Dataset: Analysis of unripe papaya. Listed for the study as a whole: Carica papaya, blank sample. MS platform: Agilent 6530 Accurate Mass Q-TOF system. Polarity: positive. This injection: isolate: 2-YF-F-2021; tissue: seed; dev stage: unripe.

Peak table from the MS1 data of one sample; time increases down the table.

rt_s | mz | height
122 | 247.082 | 2.2e3
122 | 193.055 | 2.0e3
122 | 714.188 | 1.3e3
122 | 561.139 | 1.2e3
122 | 218.063 | 1.2e3
122 | 261.037 | 3.7e3
122 | 144.064 | 3.5e3
122 | 109.028 | 3.0e3
122 | 883.249 | 3.0e3
122 | 385.088 | 2.8e3
122 | 527.160 | 1.9e3
122 | 542.637 | 1.9e3
122 | 174.042 | 1.7e3
122 | 716.188 | 1.3e3
122 | 916.768 | 1.2e3
123 | 164.067 | 2.8e3
123 | 236.110 | 2.6e3
123 | 245.049 | 1.6e3
123 | 289.558 | 1.4e3
123 | 274.579 | 1.2e3
123 | 706.215 | 1.2e3
123 | 181.085 | 3.4e3
123 | 837.126 | 2.7e3
123 | 199.095 | 2.2e3
123 | 519.174 | 2.1e3
123 | 613.184 | 1.2e3
123 | 714.195 | 1.2e3
123 | 869.269 | 1.2e3
123 | 249.105 | 1.2e3
123 | 371.094 | 3.0e3
123 | 396.032 | 1.8e3
123 | 86.032 | 1.6e3
123 | 876.259 | 1.5e3
123 | 762.249 | 1.3e3
123 | 884.254 | 1.3e3
123 | 927.238 | 1.2e3
123 | 504.187 | 1.2e3
123 | 806.177 | 3.3e3
123 | 186.074 | 2.4e3
123 | 414.043 | 2.2e3
123 | 545.140 | 1.9e3
124 | 192.555 | 2.1e3
124 | 61.039 | 1.6e3
124 | 837.217 | 1.3e3
124 | 544.134 | 1.2e3
124 | 155.018 | 2.9e3
124 | 264.079 | 2.1e3
124 | 364.105 | 1.2e3
124 | 807.175 | 2.5e3
124 | 577.103 | 2.2e3
124 | 199.099 | 1.8e3
124 | 573.108 | 1.8e3
124 | 364.110 | 1.4e3
124 | 545.144 | 2.1e3
124 | 174.047 | 2.0e3
124 | 709.202 | 1.8e3
125 | 143.018 | 2.6e3
125 | 607.198 | 1.4e3
125 | 216.978 | 1.2e3
125 | 146.115 | 3.2e3
125 | 274.583 | 1.4e3
125 | 465.065 | 1.2e3
125 | 272.083 | 3.4e3
125 | 165.070 | 1.5e3
125 | 449.151 | 1.2e3
125 | 348.068 | 3.2e3
125 | 293.069 | 1.4e3
125 | 277.000 | 1.3e3
126 | 186.966 | 1.4e3
126 | 185.036 | 1.2e3
126 | 539.187 | 3.1e3
126 | 191.038 | 2.8e3
126 | 397.040 | 1.9e3
126 | 158.083 | 1.6e3
126 | 280.994 | 1.5e3
126 | 501.125 | 1.4e3
126 | 115.084 | 1.3e3
126 | 620.205 | 1.2e3
126 | 495.013 | 2.0e3
126 | 571.138 | 1.7e3
127 | 157.095 | 2.3e3
127 | 203.042 | 2.0e3
127 | 649.257 | 1.7e3
127 | 168.058 | 1.6e3
127 | 540.188 | 1.4e3
127 | 260.109 | 3.4e3
127 | 573.117 | 1.4e3
127 | 330.133 | 1.3e3
127 | 190.139 | 1.2e3
127 | 338.160 | 3.6e3
127 | 182.099 | 1.8e3
127 | 413.095 | 1.3e3
127 | 135.082 | 2.9e3
127 | 143.022 | 2.5e3
127 | 161.087 | 1.9e3
127 | 487.197 | 1.8e3
127 | 156.072 | 1.2e3
127 | 238.033 | 1.2e3
128 | 349.204 | 3.7e3
128 | 161.032 | 3.2e3
128 | 443.046 | 1.8e3
128 | 213.057 | 1.8e3
128 | 237.063 | 1.5e3
128 | 481.072 | 1.2e3
128 | 425.171 | 3.0e3
128 | 183.549 | 2.9e3
128 | 245.106 | 1.9e3
128 | 114.090 | 1.8e3
128 | 323.107 | 1.3e3
128 | 113.076 | 1.3e3
128 | 237.059 | 1.3e3
128 | 293.165 | 3.4e3
128 | 245.108 | 1.8e3
128 | 303.061 | 1.6e3
128 | 165.072 | 1.3e3
128 | 213.060 | 2.4e3
128 | 177.005 | 1.2e3
128 | 225.059 | 1.2e3
128 | 251.056 | 1.2e3
129 | 162.108 | 3.2e3
129 | 663.237 | 1.3e3
129 | 219.094 | 1.2e3
129 | 248.109 | 1.3e3
129 | 263.016 | 3.2e3
129 | 279.121 | 2.1e3
129 | 599.270 | 2.0e3
129 | 575.158 | 1.5e3
129 | 288.087 | 1.4e3
129 | 330.138 | 1.2e3
129 | 228.103 | 1.4e3
129 | 301.007 | 1.2e3
130 | 238.037 | 2.6e3
130 | 319.147 | 2.9e3
130 | 128.103 | 1.4e3
130 | 140.061 | 1.2e3
130 | 295.103 | 2.2e3
130 | 243.088 | 1.3e3
130 | 111.009 | 1.3e3
130 | 507.166 | 1.2e3
130 | 511.105 | 1.2e3
131 | 142.047 | 1.9e3
131 | 87.050 | 2.6e3
131 | 164.070 | 1.6e3
131 | 301.012 | 1.5e3
131 | 219.097 | 1.4e3
131 | 124.038 | 2.6e3
131 | 264.060 | 1.5e3
131 | 215.045 | 1.4e3
131 | 129.054 | 3.5e3
131 | 124.036 | 2.9e3
131 | 128.067 | 2.6e3
131 | 203.103 | 1.6e3
131 | 248.111 | 1.5e3
131 | 142.044 | 1.3e3
132 | 297.133 | 2.2e3
132 | 265.020 | 1.6e3
132 | 310.123 | 1.4e3
132 | 182.983 | 1.2e3
132 | 207.052 | 3.5e3
132 | 151.073 | 1.4e3
132 | 117.067 | 1.3e3
132 | 215.098 | 1.2e3
132 | 157.020 | 1.7e3
132 | 151.077 | 1.4e3
132 | 161.977 | 1.2e3
133 | 119.017 | 2.7e3
133 | 128.069 | 2.7e3
133 | 297.130 | 1.7e3
133 | 233.050 | 1.6e3
133 | 314.108 | 1.5e3
133 | 202.998 | 1.2e3
133 | 274.182 | 1.2e3
133 | 289.088 | 1.6e3
133 | 288.200 | 1.5e3
133 | 273.086 | 1.4e3
133 | 391.069 | 2.2e3
133 | 205.043 | 1.5e3
133 | 190.049 | 1.5e3
133 | 475.174 | 1.3e3
133 | 365.104 | 1.2e3
133 | 125.066 | 1.4e3
134 | 205.116 | 3.3e3
134 | 109.030 | 1.5e3
134 | 217.115 | 1.5e3
134 | 217.064 | 1.2e3
134 | 261.041 | 1.2e3
134 | 143.028 | 3.1e3
134 | 265.025 | 1.9e3
134 | 151.034 | 3.0e3
134 | 124.032 | 1.5e3
134 | 144.061 | 1.2e3
135 | 233.047 | 2.1e3
135 | 238.045 | 1.2e3
135 | 155.023 | 1.2e3
135 | 247.042 | 2.6e3
135 | 97.968 | 2.5e3
135 | 187.103 | 1.8e3
135 | 199.060 | 1.6e3
135 | 195.083 | 1.4e3
135 | 367.165 | 1.6e3
